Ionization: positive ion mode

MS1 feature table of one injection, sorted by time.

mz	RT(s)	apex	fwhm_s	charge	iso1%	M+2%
650.652	913	2.1e1	3	-	-	-
102.512	913	1.2e1	7	-	-	-
706.710	913	1.2e1	5	-	-	-
685.641	913	1.0e1	3	-	-	-
604.586	913	2.8e1	3	-	-	-
576.545	913	2.8e1	13	-	-	-
369.305	913	1.5e1	5	-	-	-
639.150	913	1.3e1	5	-	-	-
137.965	913	1.2e1	11	-	-	-
649.663	913	1.1e1	5	-	-	-
105.961	913	9.1e0	3	-	-	-
562.529	914	3.2e1	5	-	-	-
512.511	914	2.2e1	3	-	-	-
286.915	914	1.9e1	6	-	-	-
537.510	914	1.8e1	4	-	-	-
591.557	914	1.3e1	3	-	-	-
675.671	914	1.1e1	6	-	-	-
337.279	914	1.1e1	4	-	-	-
552.552	915	3.6e1	5	-	-	-
114.014	915	2.1e1	9	-	-	-
579.565	915	1.9e1	8	-	-	-
530.463	915	1.5e1	5	-	-	-
608.618	915	4.2e1	4	-	-	-
604.577	915	3.2e1	3	-	-	-
589.235	915	2.4e1	5	-	-	-
539.190	915	1.9e1	7	-	-	-
124.969	915	1.1e1	3	-	-	-
583.602	915	1.0e1	3	-	-	-
536.517	916	4.6e1	15	1	39	-
393.206	916	4.5e1	2	-	-	-
101.012	916	3.3e1	11	-	-	-
526.537	916	3.1e1	5	-	-	-
594.599	916	2.9e1	4	-	-	-
482.460	916	2.6e1	6	-	-	-
449.261	916	2.4e1	4	-	-	-
624.634	916	2.3e1	7	-	-	-
508.486	916	3.7e1	5	-	-	-
505.262	916	2.7e1	5	-	-	-
672.649	916	2.2e1	4	-	-	-
308.298	916	2.0e1	6	-	-	-
542.202	916	1.5e1	3	-	-	-
623.624	916	1.4e1	4	-	-	-
525.514	916	1.4e1	5	-	-	-
511.507	916	1.3e1	4	-	-	-
666.696	916	1.2e1	5	-	-	-
186.986	917	5.7e1	23	-	-	-
245.882	917	3.9e1	5	-	-	-
522.507	917	3.3e1	8	-	-	-
588.541	917	2.4e1	5	-	-	-
102.508	917	1.2e1	9	-	-	-
136.025	917	1.2e1	5	-	-	-
149.028	917	1.0e1	9	-	-	-
592.275	917	5.0e1	7	-	-	-
674.648	917	1.8e1	11	-	-	-
565.549	917	1.6e1	4	-	-	-
928.229	917	1.3e1	4	-	-	-
582.212	918	4.5e1	3	-	-	-
524.521	918	3.3e1	10	-	-	-
577.556	918	1.9e1	9	-	-	-
568.196	918	1.9e1	3	-	-	-
182.195	918	1.2e1	8	-	-	-
554.443	918	1.0e1	3	-	-	-
610.625	918	2.9e1	8	-	-	-
270.286	918	2.8e1	3	-	-	-
567.566	918	2.2e1	6	-	-	-
586.517	918	1.8e1	4	-	-	-
560.131	918	1.7e1	2	-	-	-
508.277	919	2.6e1	4	-	-	-
551.539	919	2.4e1	10	-	-	-
103.962	919	2.0e1	25	-	-	-
663.652	919	1.8e1	2	-	-	-
539.538	919	1.7e1	7	-	-	-
670.611	919	1.0e1	7	-	-	-
606.596	919	3.6e1	15	1	53	-
566.559	919	3.5e1	8	-	-	-
558.491	919	1.6e1	6	-	-	-
656.618	919	1.3e1	3	-	-	-
562.537	920	4.1e1	6	-	-	-
540.543	920	3.5e1	11	-	-	-
622.628	920	3.1e1	7	-	-	-
582.612	920	2.1e1	5	-	-	-
595.595	920	1.7e1	4	-	-	-
598.501	920	1.7e1	7	-	-	-
661.635	920	1.4e1	5	-	-	-
510.505	920	4.0e1	5	-	-	-
596.615	920	3.1e1	11	-	-	-
498.500	920	2.2e1	17	-	-	-
518.478	920	1.6e1	5	-	-	-
102.510	920	1.1e1	7	-	-	-
538.536	921	4.1e1	14	-	-	-
592.584	921	3.2e1	5	-	-	-
453.780	921	2.6e1	4	-	-	-
509.494	921	1.9e1	9	-	-	-
552.542	921	3.6e1	6	-	-	-
141.959	921	3.5e1	9	-	-	-
512.523	921	2.7e1	4	-	-	-
505.251	921	2.5e1	12	-	-	-
649.663	921	1.8e1	3	-	-	-
692.706	921	1.6e1	5	-	-	-
566.568	922	4.0e1	5	-	-	-
590.563	922	3.3e1	5	-	-	-
482.473	922	2.4e1	8	-	-	-
465.273	922	1.8e1	6	-	-	-
615.574	922	1.4e1	6	-	-	-
593.586	922	2.8e1	13	-	-	-
521.494	922	1.7e1	6	-	-	-
716.682	922	1.7e1	5	-	-	-
572.536	922	1.6e1	2	-	-	-
570.483	922	1.5e1	8	-	-	-
562.527	923	4.1e1	6	-	-	-
453.792	923	3.0e1	3	-	-	-
142.993	923	2.7e1	5	-	-	-
646.628	923	2.7e1	21	-	-	-
616.571	923	2.6e1	7	-	-	-
619.593	923	2.0e1	6	-	-	-
524.512	923	4.3e1	6	-	-	-
245.886	923	3.8e1	21	-	-	-
605.575	923	2.0e1	8	-	-	-
449.280	923	1.5e1	4	-	-	-
125.981	923	1.0e1	3	-	-	-
550.530	924	4.2e1	11	-	-	-
608.597	924	3.1e1	6	-	-	-
628.577	924	1.9e1	7	-	-	-
635.627	924	1.8e1	8	-	-	-
165.993	924	3.3e1	9	-	-	-
138.982	924	3.2e1	12	-	-	-
648.641	924	2.8e1	5	-	-	-
638.649	924	2.5e1	3	-	-	-
623.608	924	1.6e1	4	-	-	-
100.958	924	1.6e1	6	-	-	-
587.541	924	1.3e1	3	-	-	-
223.992	925	5.2e1	10	-	-	-
510.491	925	3.9e1	3	-	-	-
604.578	925	3.8e1	7	-	-	-
620.613	925	3.3e1	8	-	-	-
568.570	925	2.5e1	2	-	-	-
101.073	925	6.2e1	32	-	-	-
548.519	925	4.8e1	14	-	-	-
146.983	925	2.7e1	12	-	-	-
678.690	925	2.2e1	6	-	-	-
499.497	925	1.2e1	6	-	-	-
136.022	925	1.0e1	7	-	-	-
582.590	926	3.5e1	3	-	-	-
594.593	926	3.4e1	4	-	-	-
630.603	926	2.5e1	5	-	-	-
115.971	926	3.7e1	6	-	-	-
284.919	926	3.3e1	4	-	-	-
534.505	926	3.2e1	11	-	-	-
574.539	926	3.0e1	10	-	-	-
102.131	926	2.2e1	17	-	-	-
525.529	926	1.8e1	4	-	-	-
110.021	926	1.7e1	8	-	-	-
528.554	926	1.7e1	3	-	-	-
677.667	926	1.6e1	5	-	-	-
732.723	926	1.5e1	10	-	-	-
256.925	926	1.5e1	7	-	-	-
608.611	927	3.3e1	5	-	-	-
560.514	927	2.5e1	5	-	-	-
567.572	927	2.1e1	5	-	-	-
504.463	927	1.5e1	8	-	-	-
534.514	927	3.3e1	5	-	-	-
604.587	928	3.4e1	6	-	-	-
602.570	928	2.8e1	6	-	-	-
546.499	928	2.6e1	4	-	-	-
629.556	928	1.3e1	4	-	-	-
512.521	928	3.1e1	4	-	-	-
650.633	928	2.9e1	4	-	-	-
302.904	928	1.3e1	10	-	-	-
114.016	929	1.6e1	3	-	-	-
511.505	929	1.5e1	7	-	-	-
564.552	930	4.9e1	12	-	-	-
496.491	930	2.6e1	5	-	-	-
692.718	930	1.3e1	6	-	-	-
516.465	930	1.2e1	5	-	-	-
610.629	930	3.9e1	9	-	-	-
186.980	930	3.7e1	5	-	-	-
644.613	930	3.2e1	7	-	-	-
142.994	930	2.7e1	8	-	-	-
453.791	930	2.5e1	6	-	-	-
317.291	930	2.0e1	5	-	-	-
313.909	930	1.6e1	7	-	-	-
149.029	930	1.3e1	5	-	-	-
623.623	931	2.7e1	3	-	-	-
632.599	931	2.6e1	4	-	-	-
470.478	931	1.2e1	5	-	-	-
582.594	931	3.3e1	5	-	-	-
605.588	931	2.4e1	7	-	-	-
656.616	931	1.9e1	5	-	-	-
617.581	931	1.7e1	3	-	-	-
691.669	931	1.4e1	6	-	-	-
500.506	931	1.4e1	5	-	-	-
684.639	931	1.3e1	5	-	-	-
223.996	932	4.2e1	7	-	-	-
510.504	932	3.9e1	6	-	-	-
648.643	932	3.8e1	4	-	-	-
552.555	932	5.8e1	10	1	49	-
560.526	932	2.5e1	3	-	-	-
616.580	932	2.3e1	6	-	-	-
561.529	932	2.1e1	10	-	-	-
589.548	932	1.8e1	7	-	-	-
103.957	932	1.7e1	4	-	-	-
528.546	932	1.4e1	5	-	-	-
547.499	932	1.3e1	8	-	-	-
685.661	932	1.2e1	7	-	-	-
494.820	932	1.1e1	3	-	-	-
592.586	933	5.3e1	6	-	-	-
539.534	933	3.4e1	11	-	-	-
546.507	933	3.0e1	9	-	-	-
583.588	933	1.9e1	6	-	-	-
704.711	933	1.4e1	8	-	-	-
102.091	933	1.1e1	6	-	-	-
564.542	933	4.7e1	4	-	-	-
596.615	933	3.6e1	5	-	-	-
511.511	933	1.9e1	5	-	-	-
606.591	934	4.3e1	9	-	-	-
141.987	934	6.1e1	13	-	-	-
580.585	934	5.7e1	8	-	-	-
512.520	934	3.8e1	8	-	-	-
648.632	934	3.6e1	5	-	-	-
146.982	934	3.1e1	4	-	-	-
565.554	934	2.8e1	8	-	-	-
637.643	934	2.5e1	5	-	-	-
506.460	934	1.6e1	4	-	-	-
593.270	935	4.2e1	5	-	-	-
575.524	935	2.8e1	4	-	-	-
927.231	935	2.4e1	5	-	-	-
494.472	935	2.3e1	9	-	-	-
567.574	935	2.3e1	3	-	-	-
586.534	935	2.2e1	5	-	-	-
693.696	935	1.1e1	6	-	-	-
563.530	935	2.4e1	5	-	-	-
601.556	935	1.9e1	7	-	-	-
573.528	935	1.9e1	8	-	-	-
650.649	936	3.5e1	5	-	-	-
634.619	936	3.0e1	5	-	-	-
141.959	936	1.8e1	3	-	-	-
484.421	936	1.8e1	4	-	-	-
518.469	936	1.5e1	2	-	-	-
669.611	936	1.1e1	6	-	-	-
113.517	936	1.1e1	6	-	-	-
536.518	936	4.7e1	14	-	-	-
520.491	936	3.2e1	14	-	-	-
617.574	936	1.6e1	4	-	-	-
182.195	936	1.5e1	7	-	-	-
533.491	936	1.1e1	7	-	-	-
588.546	937	3.5e1	13	1	55	-
586.546	937	2.5e1	5	-	-	-
671.621	937	1.4e1	5	-	-	-
538.535	937	5.3e1	13	-	-	-
594.601	937	5.3e1	4	-	-	-
674.652	937	4.1e1	3	-	-	-
638.643	937	2.7e1	6	-	-	-
165.996	937	2.4e1	11	-	-	-
484.488	937	2.0e1	8	-	-	-
577.541	938	2.5e1	3	-	-	-
591.568	938	2.3e1	7	-	-	-
521.495	938	1.9e1	4	-	-	-
100.960	938	1.2e1	5	-	-	-
552.544	938	4.9e1	7	1	54	-
592.579	938	4.9e1	5	-	-	-
644.602	938	2.7e1	15	-	-	-
114.021	938	1.7e1	13	-	-	-
244.889	938	1.1e1	5	-	-	-
557.578	938	9.5e0	5	-	-	-
578.559	939	5.9e1	4	-	-	-
568.575	939	4.1e1	7	-	-	-
549.518	939	2.8e1	7	-	-	-
696.632	939	1.6e1	9	-	-	-
562.537	939	5.1e1	6	1	50	-
186.983	939	3.3e1	6	-	-	-
630.605	939	3.1e1	10	-	-	-
569.568	939	3.0e1	2	-	-	-
558.494	939	2.4e1	4	-	-	-
532.487	939	2.4e1	8	-	-	-
429.404	939	1.7e1	8	-	-	-
684.633	939	1.3e1	3	-	-	-
170.102	939	1.1e1	4	-	-	-
618.602	940	4.2e1	6	-	-	-
632.611	940	3.7e1	5	-	-	-
636.646	940	3.7e1	3	-	-	-
101.511	940	2.2e1	4	-	-	-
718.709	940	1.6e1	6	-	-	-
634.631	940	3.7e1	4	-	-	-
565.562	940	3.6e1	7	-	-	-
616.570	940	3.0e1	6	-	-	-
142.993	940	2.9e1	8	-	-	-
649.649	940	2.4e1	4	-	-	-
659.625	940	2.0e1	3	-	-	-
700.637	940	1.8e1	3	-	-	-
665.672	940	1.6e1	5	-	-	-
384.353	941	5.6e1	7	-	-	-
243.892	941	5.5e1	3	-	-	-
146.985	941	3.1e1	8	-	-	-
662.642	941	2.7e1	2	-	-	-
591.557	941	2.5e1	5	-	-	-
541.557	941	1.8e1	4	-	-	-
590.567	941	5.7e1	23	-	-	-
548.508	941	3.4e1	4	-	-	-
652.675	941	2.6e1	7	-	-	-
576.554	942	4.6e1	4	-	-	-
607.604	942	3.9e1	9	-	-	-
601.543	942	2.2e1	4	-	-	-
508.487	942	3.2e1	8	-	-	-
602.565	942	3.1e1	6	-	-	-
523.508	942	2.0e1	6	-	-	-
101.010	942	1.4e1	11	-	-	-
507.488	942	1.3e1	5	-	-	-
763.432	943	5.6e1	3	-	-	-
182.968	943	5.2e1	6	-	-	-
223.993	943	3.8e1	8	-	-	-
658.632	943	2.9e1	3	-	-	-
551.543	943	2.9e1	6	-	-	-
621.611	943	2.5e1	4	-	-	-
674.669	943	2.5e1	5	-	-	-
579.542	943	2.4e1	4	-	-	-
102.130	943	2.3e1	13	-	-	-
165.992	943	2.3e1	3	-	-	-
656.623	943	1.8e1	5	-	-	-
653.641	943	1.7e1	4	-	-	-
547.496	943	1.3e1	6	-	-	-
758.494	943	5.1e1	4	-	-	-
596.597	943	3.4e1	3	-	-	-
284.914	943	3.4e1	3	-	-	-
632.624	943	3.0e1	4	-	-	-
633.624	943	3.0e1	3	-	-	-
598.602	943	2.4e1	5	-	-	-
619.599	943	2.3e1	11	-	-	-
677.668	943	2.1e1	4	-	-	-
101.508	943	2.0e1	7	-	-	-
615.560	943	1.7e1	7	-	-	-
548.518	944	4.3e1	8	-	-	-
610.619	944	4.2e1	7	-	-	-
536.514	944	3.9e1	5	-	-	-
716.708	944	1.3e1	3	-	-	-
141.982	944	5.1e1	5	-	-	-
842.527	944	3.1e1	5	-	-	-
605.578	944	2.7e1	11	-	-	-
645.612	944	2.5e1	10	-	-	-
527.540	944	1.9e1	5	-	-	-
538.535	945	5.1e1	7	-	-	-
536.521	945	5.0e1	4	-	-	-
526.526	945	3.6e1	9	-	-	-
554.569	945	4.7e1	5	1	39	-
534.506	945	3.4e1	16	-	-	-
593.573	945	3.0e1	5	-	-	-
715.187	945	2.4e1	3	-	-	-
570.592	945	2.1e1	7	-	-	-
182.189	945	1.8e1	6	-	-	-
625.650	945	1.7e1	6	-	-	-
110.020	945	1.6e1	19	-	-	-
243.888	946	5.4e1	4	-	-	-
648.641	946	4.8e1	14	-	-	-
582.585	946	4.0e1	3	-	-	-
560.526	946	3.8e1	4	-	-	-
575.522	946	2.3e1	6	-	-	-
562.532	946	5.0e1	8	-	-	-
145.958	946	2.6e1	11	-	-	-
537.524	946	2.4e1	7	-	-	-
114.016	946	1.1e1	21	-	-	-
742.704	946	1.1e1	7	-	-	-
354.199	947	5.6e1	4	-	-	-
616.580	947	3.3e1	5	-	-	-
528.551	947	2.4e1	4	-	-	-
506.464	947	2.2e1	3	-	-	-
356.193	947	2.0e1	4	-	-	-
393.225	947	1.8e1	4	-	-	-
665.690	947	1.8e1	4	-	-	-
668.684	947	1.4e1	4	-	-	-
487.377	947	1.2e1	6	-	-	-
399.306	947	1.1e1	6	-	-	-
787.493	947	1.0e1	3	-	-	-
674.648	947	3.5e1	5	-	-	-
284.913	947	2.1e1	5	-	-	-
659.627	947	1.9e1	4	-	-	-
521.487	947	1.5e1	8	-	-	-
569.465	947	1.0e1	3	-	-	-
622.624	948	4.3e1	6	-	-	-
662.646	948	3.0e1	6	-	-	-
572.505	948	2.9e1	5	-	-	-
532.496	948	2.0e1	4	-	-	-
618.606	948	3.6e1	5	-	-	-
541.551	948	2.5e1	6	-	-	-
657.604	948	2.0e1	5	-	-	-
492.460	948	1.9e1	9	-	-	-
612.630	948	1.8e1	4	-	-	-
618.597	949	4.1e1	9	-	-	-
512.521	949	3.4e1	13	-	-	-
549.521	949	2.4e1	12	-	-	-
537.514	949	2.2e1	3	-	-	-
704.687	949	2.1e1	4	-	-	-
569.576	949	2.1e1	6	-	-	-
686.655	949	2.0e1	5	-	-	-
675.652	949	1.7e1	6	-	-	-
165.995	949	1.6e1	5	-	-	-
646.616	949	3.5e1	4	-	-	-
637.633	949	2.4e1	5	-	-	-
556.577	949	2.1e1	4	-	-	-
557.476	949	1.6e1	5	-	-	-
558.490	949	1.5e1	4	-	-	-
243.893	950	5.0e1	11	-	-	-
